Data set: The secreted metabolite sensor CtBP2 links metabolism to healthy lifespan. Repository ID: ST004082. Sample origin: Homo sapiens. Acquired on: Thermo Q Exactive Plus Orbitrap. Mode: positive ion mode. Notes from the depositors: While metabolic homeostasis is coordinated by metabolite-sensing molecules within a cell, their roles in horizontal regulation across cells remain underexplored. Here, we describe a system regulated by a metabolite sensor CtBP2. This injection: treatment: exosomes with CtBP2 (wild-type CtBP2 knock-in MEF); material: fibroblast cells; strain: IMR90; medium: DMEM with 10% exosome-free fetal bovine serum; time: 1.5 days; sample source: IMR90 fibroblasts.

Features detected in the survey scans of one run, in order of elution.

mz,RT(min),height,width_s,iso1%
69.113,3.78,4.0e4,26,-
141.091,3.78,1.4e4,3,-
83.085,3.78,1.3e4,86,-
117.138,3.81,2.6e4,2,-
84.960,3.83,2.6e4,44,-
111.011,3.83,1.3e4,42,-
201.112,3.84,1.9e4,44,-
113.060,3.89,1.2e4,3,5
103.123,3.90,2.0e4,2,-
65.060,3.94,1.2e5,4,-
132.958,3.94,1.5e4,2,-
69.113,3.95,4.3e4,8,-
65.060,3.97,1.2e5,2,-
181.987,4.00,4.2e4,57,3
167.013,4.01,3.0e4,4,-
141.091,4.01,1.4e4,10,-
157.086,4.01,1.2e4,32,-
156.042,4.03,9.3e4,2,-
168.979,4.03,8.3e4,6,-
164.984,4.03,4.6e4,6,-
87.092,4.03,2.8e4,2,-
182.995,4.03,2.4e4,5,-
197.057,4.03,2.0e4,2,-
136.953,4.03,1.9e4,15,-
191.972,4.03,1.6e4,6,-
196.974,4.03,1.6e4,7,-
180.979,4.03,1.5e4,7,-
182.958,4.03,1.4e4,6,-
122.974,4.03,1.3e4,7,-
184.995,4.03,1.3e4,5,-
167.013,4.05,3.0e4,3,-
102.970,4.06,8.5e4,3,-
120.980,4.06,5.3e4,3,-
143.997,4.07,1.1e5,2,-
193.002,4.07,7.4e4,2,-
84.961,4.07,5.6e4,2,-
198.958,4.07,3.6e4,2,-
113.036,4.07,3.5e4,2,-
163.027,4.07,3.5e4,2,-
149.979,4.07,3.0e4,2,-
121.033,4.07,2.5e4,2,-
91.023,4.07,2.3e4,2,-
103.974,4.07,2.3e4,2,-
177.007,4.07,2.3e4,2,-
191.022,4.07,1.7e4,2,-
194.981,4.08,1.1e5,2,-
85.963,4.08,9.9e4,2,-
125.986,4.08,5.7e4,2,-
184.997,4.08,5.6e4,2,-
132.958,4.08,5.5e4,2,-
86.956,4.08,5.4e4,2,-
170.979,4.08,4.4e4,2,-
195.017,4.08,4.2e4,2,-
100.028,4.08,3.9e4,2,-
167.989,4.08,3.7e4,2,-
86.964,4.08,3.7e4,2,-
106.963,4.08,3.5e4,2,-
162.007,4.08,3.1e4,2,-
190.002,4.08,3.0e4,2,-
168.990,4.08,2.6e4,2,-
211.012,4.08,2.3e4,2,-
184.995,4.08,2.0e4,2,-
192.018,4.08,1.9e4,2,-
207.017,4.08,1.9e4,2,-
179.022,4.08,1.8e4,2,-
157.000,4.08,1.8e4,2,-
129.981,4.08,1.7e4,2,-
181.038,4.08,1.6e4,2,-
134.958,4.08,1.6e4,2,-
168.982,4.08,1.4e4,2,11
193.038,4.08,1.3e4,2,-
183.017,4.09,3.8e4,2,-
199.012,4.09,1.7e4,2,-
163.976,4.09,1.5e4,3,-
69.113,4.10,4.5e4,3,-
141.091,4.11,1.3e4,2,-
205.143,4.12,1.6e4,53,-
150.969,4.13,1.2e5,11,3
113.060,4.13,1.3e4,15,10
167.013,4.14,2.9e4,5,-
101.060,4.14,1.4e4,53,-
182.995,4.14,1.2e4,10,-
215.128,4.15,1.8e4,52,-
118.086,4.15,1.1e5,3,-
113.059,4.15,1.3e4,12,-
69.113,4.17,4.8e4,8,-
157.086,4.17,1.4e4,10,-
169.086,4.17,1.2e4,6,-
391.283,4.19,2.6e4,11,-
218.138,4.19,1.7e4,11,-
61.040,4.19,1.2e4,11,-
99.044,4.20,1.2e4,12,-
218.186,4.21,6.2e4,2,-
109.597,4.21,3.0e4,2,-
115.075,4.21,1.5e4,51,-
141.091,4.21,1.5e4,6,-
88.112,4.22,3.5e4,272,7
167.013,4.22,2.7e4,7,-
73.065,4.23,4.9e4,18,-
77.023,4.23,1.7e4,56,-
770.849,4.28,1.2e5,3,10
668.869,4.28,1.0e5,3,9
838.835,4.28,8.7e4,3,11
736.856,4.28,8.1e4,3,11
295.942,4.28,6.5e4,3,28
804.843,4.28,6.5e4,3,15
872.830,4.28,3.9e4,3,-
159.967,4.28,3.8e4,4,-
567.390,4.28,3.5e4,3,-
601.384,4.28,3.3e4,2,-
533.396,4.28,3.2e4,3,-
465.408,4.28,2.8e4,3,-
669.371,4.28,2.7e4,2,-
635.377,4.28,2.7e4,3,111
256.962,4.28,2.6e4,4,-
198.956,4.28,2.5e4,4,-
128.953,4.28,2.3e4,4,-
703.364,4.28,2.2e4,3,101
816.174,4.28,2.2e4,2,-
737.358,4.28,2.0e4,2,-
158.960,4.28,1.8e4,3,-
793.511,4.28,1.8e4,3,-
771.351,4.28,1.7e4,3,69
62.986,4.28,1.6e4,3,-
748.186,4.28,1.6e4,2,89
680.200,4.28,1.6e4,2,-
160.968,4.28,1.5e4,4,-
517.889,4.28,1.5e4,2,-
805.344,4.28,1.5e4,3,65
449.902,4.28,1.5e4,3,-
304.894,4.28,1.4e4,4,-
415.908,4.28,1.3e4,3,-
85.026,4.28,9.4e4,6,-
211.094,4.28,3.5e4,7,-
197.078,4.28,2.7e4,7,-
264.928,4.28,2.2e4,3,-
725.525,4.28,1.8e4,3,-
115.036,4.28,1.5e4,6,-
209.078,4.28,1.5e4,6,-
425.214,4.28,1.4e4,6,40
141.088,4.28,1.3e4,6,-
667.086,4.29,1.4e5,7,13
711.997,4.29,3.9e4,5,16
223.094,4.29,3.2e4,6,17
237.109,4.29,3.1e4,6,12
117.016,4.29,3.0e4,7,-
181.083,4.29,2.9e4,7,-
608.868,4.29,1.9e4,3,-
642.862,4.29,1.5e4,4,-
779.984,4.29,1.4e4,4,-
236.906,4.29,1.3e4,5,-
167.068,4.29,1.2e4,6,-
140.068,4.30,8.0e4,6,6
227.125,4.30,3.1e4,7,12
540.881,4.30,2.1e4,3,-
472.894,4.30,2.0e4,4,13
413.266,4.30,1.6e4,6,36
183.062,4.30,1.5e4,6,-
193.083,4.30,1.4e4,6,-
71.555,4.30,1.3e4,6,-
310.912,4.31,9.2e4,3,5
378.899,4.31,8.5e4,3,6
446.887,4.31,6.3e4,3,-
174.938,4.31,5.4e4,3,-
514.874,4.31,3.9e4,3,-
582.862,4.31,2.6e4,3,-
506.887,4.31,2.5e4,4,-
258.899,4.31,2.3e4,3,-
157.083,4.31,2.0e4,7,-
574.875,4.31,1.8e4,4,-
650.849,4.31,1.5e4,3,-
676.854,4.31,1.2e4,4,-
718.836,4.31,1.2e4,2,-
87.092,4.32,1.2e4,4,-
224.128,4.35,2.0e4,17,-
69.112,4.35,2.0e4,3,-
73.330,4.35,1.2e4,3,-
116.142,4.37,2.2e4,4,-
111.010,4.37,1.5e4,4,-
179.003,4.38,1.2e5,4,-
286.958,4.38,1.1e5,2,33
115.988,4.38,1.0e5,2,-
400.938,4.38,6.9e4,2,-
410.922,4.38,6.0e4,2,-
130.017,4.38,5.8e4,3,-
129.020,4.38,5.2e4,3,-
414.954,4.38,4.7e4,2,-
160.993,4.38,4.5e4,2,-
201.973,4.38,3.7e4,2,-
216.986,4.38,3.7e4,2,-
103.013,4.38,3.3e4,3,-
330.966,4.38,2.7e4,2,-
183.962,4.38,2.5e4,3,-
181.001,4.38,2.5e4,3,-
248.994,4.38,2.2e4,3,-
184.959,4.38,2.1e4,3,-
690.001,4.38,2.1e4,2,-
251.010,4.38,1.8e4,3,-
104.009,4.38,1.6e4,3,-
194.056,4.38,1.6e4,4,-
73.013,4.38,1.2e4,2,-
623.032,4.39,1.3e5,4,16
69.983,4.39,1.2e5,2,-
263.009,4.39,1.2e5,3,28
182.962,4.39,9.4e4,2,-
146.030,4.39,8.8e4,3,-
277.025,4.39,6.4e4,3,-
236.994,4.39,5.4e4,2,-
306.966,4.39,5.1e4,2,-
174.024,4.39,4.4e4,3,-
445.946,4.39,3.0e4,2,-
428.934,4.39,2.9e4,2,-
222.978,4.39,2.8e4,3,-
241.999,4.39,2.7e4,2,-
116.143,4.39,2.5e4,3,-
722.029,4.39,2.0e4,2,-
148.027,4.39,1.8e4,2,-
708.013,4.39,1.7e4,3,-
193.055,4.40,1.2e5,5,9
150.030,4.40,8.0e4,4,14
163.045,4.40,8.0e4,4,-
177.024,4.40,4.6e4,4,11
161.029,4.40,4.3e4,3,-
177.061,4.40,2.2e4,3,-
109.034,4.40,2.2e4,4,-
176.040,4.40,1.8e4,4,-
307.035,4.40,1.7e4,3,-
203.076,4.40,1.4e4,3,-
140.721,4.40,1.2e4,2,-
196.996,4.41,3.1e4,4,-
182.980,4.41,5.2e4,4,12
137.027,4.41,4.2e4,3,-
84.960,4.41,3.7e4,6,-
119.034,4.41,2.5e4,3,-
191.040,4.41,1.6e4,4,-
61.028,4.42,7.6e4,6,-
200.991,4.42,1.4e4,3,-
132.958,4.43,3.7e4,2,-
239.068,4.43,1.5e4,9,-
227.068,4.43,1.3e4,6,-
213.052,4.43,1.2e4,8,-
253.083,4.43,1.2e4,6,-
85.026,4.44,2.8e4,17,-
69.113,4.52,3.7e4,9,-
138.107,4.54,5.3e4,2,-
149.972,4.55,3.8e4,2,-
167.982,4.55,2.3e4,2,-
160.960,4.56,1.0e5,2,14
172.978,4.56,4.6e4,2,-
176.973,4.56,4.2e4,2,-
174.975,4.56,3.2e4,2,18
140.952,4.56,3.1e4,2,-
178.970,4.56,2.6e4,2,16
132.958,4.56,1.8e4,4,-
190.989,4.56,1.3e4,2,-
156.042,4.58,2.7e4,3,-
73.330,4.58,1.7e4,3,-
152.969,4.58,1.3e4,3,-
170.979,4.59,3.3e4,2,-
152.969,4.60,3.2e4,2,-
184.995,4.60,3.0e4,2,-
172.975,4.60,1.8e4,2,-
106.964,4.60,1.6e4,2,-
154.965,4.60,1.4e4,2,-
186.991,4.60,1.3e4,3,-
152.110,4.60,1.6e4,3,20
142.589,4.63,2.8e4,4,-
167.013,4.63,2.7e4,13,-
105.003,4.65,5.2e4,2,-
124.014,4.65,1.3e4,2,-
189.134,4.65,1.3e4,2,-
156.592,4.67,2.1e4,2,-
161.127,4.69,5.3e4,3,-
144.102,4.72,1.2e5,2,-
84.081,4.72,5.0e4,2,-
81.068,4.72,3.4e4,2,-
147.071,4.72,3.4e4,2,-
163.132,4.72,1.5e4,3,-
101.107,4.72,1.4e4,2,-
161.132,4.72,1.3e4,2,-
118.086,4.73,1.1e5,20,-
163.144,4.73,3.1e4,3,-
156.592,4.73,2.9e4,2,-
147.149,4.73,6.1e4,6,8
167.013,4.73,2.8e4,14,-
131.154,4.73,2.5e4,4,9
87.080,4.75,4.1e4,85,-
164.984,4.78,1.1e5,2,-
133.034,4.78,1.1e5,2,-
149.029,4.78,9.7e4,2,12
121.016,4.78,9.7e4,2,-
120.020,4.78,9.6e4,2,-
156.042,4.78,9.4e4,2,4
168.979,4.78,9.1e4,4,2
166.986,4.78,8.4e4,2,-
125.011,4.78,5.8e4,2,-
132.958,4.78,5.5e4,2,-
124.014,4.78,5.4e4,2,-
87.092,4.78,5.2e4,2,-
132.998,4.78,4.8e4,2,-
86.993,4.78,4.8e4,3,-
120.981,4.78,3.9e4,2,-
102.970,4.78,3.6e4,2,-
107.001,4.78,3.5e4,2,-
106.004,4.78,3.2e4,2,-
194.117,4.78,3.1e4,56,12
191.972,4.78,2.7e4,2,-
224.128,4.78,2.6e4,56,15
148.973,4.78,2.6e4,2,-
138.991,4.78,2.4e4,2,-
134.996,4.78,2.2e4,2,-
193.055,4.78,2.1e4,2,-
122.974,4.78,2.1e4,3,-
184.995,4.78,2.0e4,3,-
160.045,4.78,2.0e4,2,-
178.963,4.78,1.9e4,2,-
146.030,4.78,1.9e4,3,-
147.014,4.78,1.9e4,2,-
140.068,4.78,1.9e4,3,-
163.976,4.78,1.8e4,5,9
196.974,4.78,1.8e4,4,-
205.987,4.78,1.7e4,3,-
182.995,4.78,1.7e4,12,-
182.980,4.78,1.7e4,2,-
104.963,4.78,1.6e4,3,-
131.019,4.78,1.5e4,3,-
148.976,4.78,1.5e4,2,-
89.107,4.78,1.5e4,3,-
90.948,4.78,1.5e4,4,-
182.958,4.78,1.4e4,13,-
181.002,4.78,1.4e4,2,-
118.942,4.78,1.3e4,2,-
179.040,4.78,1.2e4,3,-
172.975,4.78,1.2e4,2,-
227.068,4.79,2.1e4,3,-
239.068,4.79,1.9e4,3,-
253.083,4.79,1.9e4,3,-
213.052,4.79,1.6e4,3,-
243.099,4.79,1.5e4,2,-
197.057,4.79,1.2e4,3,-
141.091,4.83,1.5e4,35,12
61.040,4.85,1.2e4,34,-
73.065,4.89,4.8e4,26,-
188.175,4.94,2.2e4,2,-
62.060,4.96,2.6e4,2,-
119.019,4.97,6.5e4,2,13
118.086,4.99,1.1e5,19,-
137.029,5.00,6.7e4,2,-
132.958,5.01,9.2e4,2,-
168.979,5.01,9.0e4,2,-
151.009,5.01,6.7e4,2,12
136.953,5.01,4.6e4,2,-
105.003,5.01,4.4e4,2,-
181.987,5.01,4.3e4,56,-
149.029,5.01,3.8e4,2,13
164.948,5.01,3.6e4,2,-
123.014,5.01,3.4e4,2,13
90.948,5.01,3.3e4,2,-
122.974,5.01,3.2e4,2,-
104.963,5.01,3.1e4,2,-
151.045,5.01,3.0e4,2,12
162.969,5.01,2.8e4,2,-
165.024,5.01,2.8e4,2,15
139.027,5.01,2.7e4,2,-
191.972,5.01,2.7e4,2,-
180.979,5.01,2.6e4,2,-
138.030,5.01,2.6e4,2,9
170.980,5.01,2.5e4,2,-
118.942,5.01,2.5e4,2,-
182.958,5.01,2.5e4,2,-
148.973,5.01,2.4e4,2,-
121.016,5.01,2.0e4,2,-
106.964,5.01,1.9e4,2,-
132.998,5.01,1.8e4,3,-
120.020,5.01,1.8e4,2,-
205.987,5.01,1.6e4,2,-
178.963,5.01,1.5e4,2,-
215.212,5.01,1.5e4,2,-
86.993,5.01,1.3e4,2,-
177.992,5.01,1.3e4,2,-
69.113,5.05,4.8e4,35,-
146.974,5.06,1.4e4,57,-
160.990,5.06,1.2e4,47,-
218.138,5.07,1.5e4,34,13
115.075,5.09,1.5e4,36,-
123.014,5.10,1.5e4,4,-
265.111,5.11,1.0e5,2,-
202.629,5.11,2.0e4,3,22
104.107,5.13,4.6e4,3,-
111.092,5.13,3.5e4,2,-
116.107,5.13,2.4e4,3,-
266.108,5.13,2.1e4,2,-
102.091,5.13,1.9e4,3,-
144.048,5.13,1.7e4,2,-
124.087,5.13,1.5e4,2,-
126.102,5.13,1.5e4,3,-
114.111,5.13,1.3e4,2,-
149.597,5.14,1.2e5,2,-
118.122,5.14,1.1e5,3,6
150.099,5.14,2.0e4,2,-
